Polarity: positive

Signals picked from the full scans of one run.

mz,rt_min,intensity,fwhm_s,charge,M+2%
124.087,0.97,5.3e5,42,-,-
118.086,1.00,9.3e5,84,-,-
171.149,1.28,6.8e5,16,-,-
904.590,1.44,2.0e6,11,1,-
790.560,1.44,1.6e6,12,1,40
838.559,1.44,7.0e5,11,1,-
87.398,1.44,6.8e5,9,-,-
836.543,1.44,5.5e5,12,1,-
902.574,1.44,5.3e5,11,1,-
902.393,1.46,1.3e6,11,1,23
627.534,1.46,8.2e5,14,1,-
885.366,1.46,7.7e5,12,1,-
869.371,1.46,7.0e5,9,1,17
752.556,1.49,1.7e6,33,1,23
724.526,1.49,1.3e6,23,1,21
860.613,1.49,8.7e5,20,1,-
84.284,1.49,6.7e5,6,-,-
820.620,1.49,6.6e5,21,1,-
810.598,1.51,1.6e7,20,1,-
808.583,1.51,1.5e7,20,1,-
832.584,1.51,4.7e6,20,1,-
796.619,1.51,4.6e6,20,1,29
834.599,1.51,4.4e6,21,1,-
806.568,1.51,3.8e6,20,1,-
836.613,1.51,3.5e6,20,1,-
794.604,1.51,3.5e6,20,1,-
768.552,1.51,3.1e6,32,1,-
391.284,1.51,3.0e6,27,1,-
830.568,1.51,2.4e6,18,1,-
744.589,1.51,2.1e6,23,1,-
772.583,1.51,2.1e6,20,1,-
744.553,1.51,1.7e6,30,1,-
856.582,1.51,1.7e6,18,1,-
854.567,1.51,1.5e6,17,1,-
858.598,1.51,1.4e6,18,1,-
766.536,1.51,1.4e6,21,1,-
84.620,1.51,1.0e6,8,-,-
796.582,1.51,7.9e5,20,1,-
800.614,1.51,7.5e5,21,-,-
750.539,1.51,7.4e5,26,1,-
794.567,1.51,6.9e5,20,1,-
700.571,1.51,6.0e5,24,-,-
804.552,1.51,5.6e5,20,1,-
822.635,1.51,5.3e5,17,1,-
760.583,1.54,4.5e7,24,1,13
786.599,1.54,3.5e7,21,1,-
732.553,1.54,2.4e7,24,1,17
788.613,1.54,1.6e7,26,1,12
758.567,1.54,1.6e7,21,1,-
782.568,1.54,1.1e7,20,1,-
784.583,1.54,9.7e6,20,1,-
746.605,1.54,5.4e6,26,1,15
718.573,1.54,4.5e6,26,1,20
768.588,1.54,4.2e6,20,1,-
730.537,1.54,3.2e6,23,1,-
746.568,1.54,2.9e6,32,1,13
84.508,1.54,2.3e6,21,1,-
780.552,1.54,1.9e6,21,1,-
87.399,1.54,1.8e6,15,1,-
756.552,1.54,1.7e6,21,1,-
772.619,1.54,1.7e6,27,1,-
774.635,1.54,1.7e6,33,1,17
774.598,1.54,1.5e6,26,1,-
766.572,1.54,1.5e6,20,1,-
184.073,1.54,1.3e6,26,-,-
716.558,1.54,1.1e6,21,1,-
256.850,1.54,9.8e5,18,3,-
87.510,1.54,8.8e5,20,-,-
84.284,1.54,8.6e5,17,-,-
149.023,1.54,7.2e5,33,1,-
90.066,1.54,7.2e5,20,-,-
89.842,1.54,7.1e5,20,-,-
754.535,1.54,6.7e5,20,1,-
87.623,1.54,6.4e5,24,-,-
86.951,1.54,6.0e5,20,-,-
798.597,1.54,5.8e5,20,1,-
81.505,1.54,5.6e5,21,-,-
706.537,1.56,3.6e6,23,1,12
814.630,1.56,2.5e6,23,1,19
704.522,1.56,1.9e6,23,1,-
81.394,1.56,1.3e6,15,-,-
792.588,1.56,1.1e6,17,1,-
718.537,1.56,9.4e5,26,1,-
813.681,1.56,6.9e5,53,-,-
384.772,1.59,2.1e6,17,2,-
692.557,1.59,6.2e5,24,-,-
393.285,1.61,1.1e7,18,1,3
376.259,1.61,4.0e6,20,1,4
701.556,1.61,1.1e6,26,1,-
862.625,1.61,7.6e5,32,1,-
352.160,1.61,5.9e5,17,1,-
243.183,1.64,3.2e6,17,2,-
434.312,1.64,1.9e6,17,1,-
118.086,1.64,1.1e6,9,-,-
703.573,1.67,8.6e6,30,1,11
522.355,1.72,5.4e5,27,1,-
524.371,1.74,9.2e5,29,1,-
496.340,1.84,6.8e5,30,1,-
335.106,1.92,1.9e6,49,1,5
176.071,1.92,5.4e5,49,-,-
